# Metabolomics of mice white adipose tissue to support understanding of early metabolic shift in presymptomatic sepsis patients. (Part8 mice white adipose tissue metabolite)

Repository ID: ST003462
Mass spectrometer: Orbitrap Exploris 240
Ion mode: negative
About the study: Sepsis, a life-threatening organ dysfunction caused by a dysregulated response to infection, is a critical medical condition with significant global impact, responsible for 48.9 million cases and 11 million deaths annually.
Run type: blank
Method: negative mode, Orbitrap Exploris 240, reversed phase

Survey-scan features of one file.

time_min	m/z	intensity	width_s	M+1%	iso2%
12.07	591.762	3.1e4	5	-	-
12.08	175.962	5.7e4	14	-	-
12.08	126.874	5.5e4	151	-	-
12.08	237.873	4.4e4	85	-	-
12.08	203.074	3.8e4	31	-	-
12.08	319.890	3.7e4	9	-	-
12.08	350.858	3.5e4	11	-	-
12.08	130.984	3.1e4	7	-	-
12.08	206.966	3.0e4	3	-	-
12.08	217.873	2.8e4	3	-	-
12.09	418.846	2.6e4	3	-	-
12.11	212.921	7.2e4	13	-	-
12.11	230.905	4.2e4	24	-	-
12.11	235.827	4.1e4	13	-	-
12.11	271.874	3.9e4	23	-	-
12.11	136.892	2.6e4	3	-	-
12.12	222.950	1.1e5	189	-	-
12.12	155.897	4.1e4	96	-	-
12.12	318.798	4.1e4	38	-	-
12.12	690.750	4.0e4	15	-	-
12.12	330.899	3.6e4	17	-	-
12.12	222.841	3.4e4	7	-	-
12.12	538.801	3.4e4	12	-	-
12.12	186.934	3.2e4	7	-	-
12.12	527.808	2.8e4	5	-	-
12.12	119.033	2.7e4	7	-	-
12.12	146.884	2.6e4	9	-	-
12.13	511.828	5.8e4	17	-	-
12.13	790.696	4.8e4	25	-	-
12.13	209.919	4.4e4	3	-	-
12.13	417.849	4.4e4	15	-	-
12.13	507.876	3.5e4	11	-	-
12.13	177.952	3.2e4	6	-	-
12.13	441.836	3.0e4	5	-	-
12.14	517.779	3.9e4	10	-	-
12.14	250.884	3.6e4	37	-	-
12.14	355.850	3.4e4	7	-	-
12.14	657.716	3.3e4	6	-	-
12.14	138.899	3.2e4	22	-	-
12.15	340.203	3.9e4	16	-	-
12.15	597.790	3.8e4	20	-	-
12.15	348.839	3.1e4	7	-	-
12.15	402.851	2.6e4	9	-	-
12.16	219.951	9.0e4	5	-	-
12.16	102.934	8.7e4	7	-	-
12.16	285.853	4.2e4	51	-	-
12.16	284.878	3.9e4	11	-	-
12.16	522.776	3.7e4	5	-	-
12.16	488.778	3.7e4	12	-	-
12.16	117.000	3.5e4	26	-	-
12.16	130.984	3.3e4	20	-	-
12.16	538.826	3.2e4	8	-	-
12.16	134.047	3.0e4	10	-	-
12.16	191.937	2.6e4	3	-	-
12.16	618.736	2.5e4	4	-	-
12.17	176.949	5.1e4	70	-	-
12.17	159.887	4.5e4	39	-	-
12.17	393.894	4.2e4	28	-	-
12.17	306.908	3.9e4	6	-	-
12.17	178.904	3.1e4	3	-	-
12.17	744.785	2.6e4	12	-	-
12.17	256.868	2.5e4	5	-	-
12.18	362.941	4.9e4	44	-	-
12.18	304.915	4.8e4	7	-	-
12.18	365.884	4.2e4	38	-	-
12.18	225.905	3.0e4	5	-	-
12.18	197.924	2.7e4	6	-	-
12.18	606.039	2.6e4	3	-	-
12.19	102.933	6.5e4	4	-	-
12.19	372.901	4.0e4	43	-	-
12.19	206.855	3.7e4	6	-	-
12.19	398.887	3.4e4	12	-	-
12.19	134.988	3.1e4	6	-	-
12.19	591.762	3.1e4	9	-	-
12.21	204.974	5.0e4	5	-	-
12.21	123.911	3.7e4	17	-	-
12.21	426.103	3.5e4	4	-	-
12.22	156.895	3.8e4	18	-	-
12.22	778.711	3.3e4	7	-	-
12.22	608.735	3.2e4	5	-	-
12.22	535.807	3.0e4	5	-	-
12.22	452.923	3.0e4	4	-	-
12.22	127.867	2.9e4	18	-	-
12.22	191.946	2.7e4	5	-	-
12.23	177.962	2.8e4	5	-	-
12.23	533.808	2.7e4	7	-	-
12.23	154.974	2.6e4	7	-	-
12.24	131.944	3.7e4	39	-	-
12.24	437.814	3.6e4	26	-	-
12.24	179.903	3.0e4	8	-	-
12.25	219.951	9.9e4	8	-	-
12.25	654.806	4.1e4	36	-	-
12.25	136.906	4.1e4	107	-	-
12.25	550.800	3.7e4	14	-	-
12.25	367.877	3.6e4	11	-	-
12.25	363.883	3.2e4	10	-	-
12.25	128.871	3.1e4	4	-	-
12.25	193.997	2.8e4	12	-	-
12.25	630.764	2.8e4	9	-	-
12.26	325.907	4.0e4	24	-	-
12.26	561.866	3.8e4	37	-	-
12.26	463.890	3.1e4	11	-	-
12.26	217.859	2.9e4	13	-	-
12.27	527.808	3.5e4	7	-	-
12.27	138.899	2.8e4	9	-	-
12.28	214.880	3.4e4	5	-	-
12.28	100.953	3.3e4	24	-	-
12.28	618.735	3.0e4	5	-	-
12.29	678.796	4.4e4	26	-	-
12.29	260.902	2.9e4	10	-	-
12.29	330.827	2.7e4	4	-	-
12.30	147.939	4.3e4	49	-	-
12.30	86.947	3.9e4	7	-	-
12.30	308.864	3.8e4	21	-	-
12.30	407.879	3.4e4	28	-	-
12.30	217.872	3.1e4	41	-	-
12.30	343.893	2.8e4	13	-	-
12.31	468.817	3.9e4	72	-	-
12.31	541.824	3.8e4	52	-	-
12.31	766.696	3.4e4	9	-	-
12.31	224.908	3.4e4	18	-	-
12.31	225.905	3.1e4	7	-	-
12.31	199.894	3.1e4	9	-	-
12.31	539.825	3.0e4	11	-	-
12.31	556.791	2.9e4	8	-	-
12.33	394.817	3.1e4	9	-	-
12.33	146.884	2.9e4	12	-	-
12.34	454.135	3.2e4	13	-	-
12.34	172.894	3.1e4	6	-	-
12.34	417.849	3.1e4	5	-	-
12.35	228.897	4.9e4	112	-	-
12.35	186.934	4.7e4	18	-	-
12.35	199.851	4.6e4	11	-	-
12.35	171.947	3.8e4	21	-	-
12.35	142.929	3.6e4	5	-	-
12.35	598.855	3.4e4	12	-	-
12.35	222.841	3.2e4	11	-	-
12.35	184.890	3.1e4	7	-	-
12.36	462.878	7.2e4	27	-	-
12.36	393.894	4.2e4	20	-	-
12.36	221.953	3.1e4	11	-	-
12.36	748.724	3.1e4	7	-	-
12.37	327.831	4.8e4	45	-	-
12.37	178.904	3.8e4	13	-	-
12.37	191.946	3.5e4	7	-	-
12.37	333.864	3.5e4	15	-	-
12.37	327.906	3.2e4	5	-	-
12.37	276.896	2.8e4	12	-	-
12.37	221.842	2.8e4	7	-	-
12.38	464.803	4.5e4	88	-	-
12.38	594.838	3.1e4	9	-	-
12.38	617.767	3.1e4	34	-	-
12.39	248.922	5.4e4	42	-	-
12.39	362.941	4.5e4	11	-	-
12.39	202.929	4.0e4	34	-	-
12.39	173.876	3.7e4	16	-	-
12.39	450.842	3.7e4	15	-	-
12.39	522.776	2.9e4	7	-	-
12.39	337.876	2.8e4	8	-	-
12.40	380.922	3.6e4	5	-	-
12.40	344.864	3.6e4	16	-	-
12.40	170.833	3.5e4	12	-	-
12.40	579.812	3.3e4	6	-	-
12.40	134.988	3.3e4	4	-	-
12.40	256.921	3.1e4	10	-	-
12.40	330.827	2.8e4	5	-	-
12.40	527.808	2.7e4	3	-	-
12.40	488.808	2.7e4	9	-	-
12.41	320.833	3.7e4	16	-	-
12.41	324.908	3.4e4	15	-	-
12.41	208.977	3.3e4	30	-	-
12.41	189.940	3.1e4	9	-	-
12.41	125.870	3.0e4	6	-	-
12.42	417.849	3.9e4	10	-	-
12.42	141.868	3.1e4	13	-	-
12.42	211.911	2.7e4	5	-	-
12.44	235.827	4.1e4	34	-	-
12.44	778.711	4.0e4	10	-	-
12.44	507.876	3.5e4	15	-	-
12.45	201.867	5.4e4	3	-	-
12.45	414.851	5.0e4	9	-	-
12.45	256.868	3.7e4	19	-	-
12.45	260.902	3.4e4	17	-	-
12.45	191.936	3.4e4	9	-	-
12.45	576.863	3.4e4	8	-	-
12.45	128.871	3.0e4	8	-	-
12.46	219.951	1.2e5	11	-	-
12.46	556.720	4.2e4	8	-	-
12.46	305.870	4.2e4	61	-	-
12.46	474.781	3.9e4	107	-	-
12.46	225.905	3.3e4	5	-	-
12.46	290.890	3.2e4	13	-	-
12.46	660.710	3.0e4	5	-	-
12.46	335.881	3.0e4	3	-	-
12.47	244.884	3.8e4	7	-	-
12.47	321.872	3.2e4	8	-	-
12.47	455.786	3.0e4	9	-	-
12.48	624.708	4.2e4	27	-	-
12.48	342.825	2.8e4	5	-	-
12.49	517.779	4.3e4	21	-	-
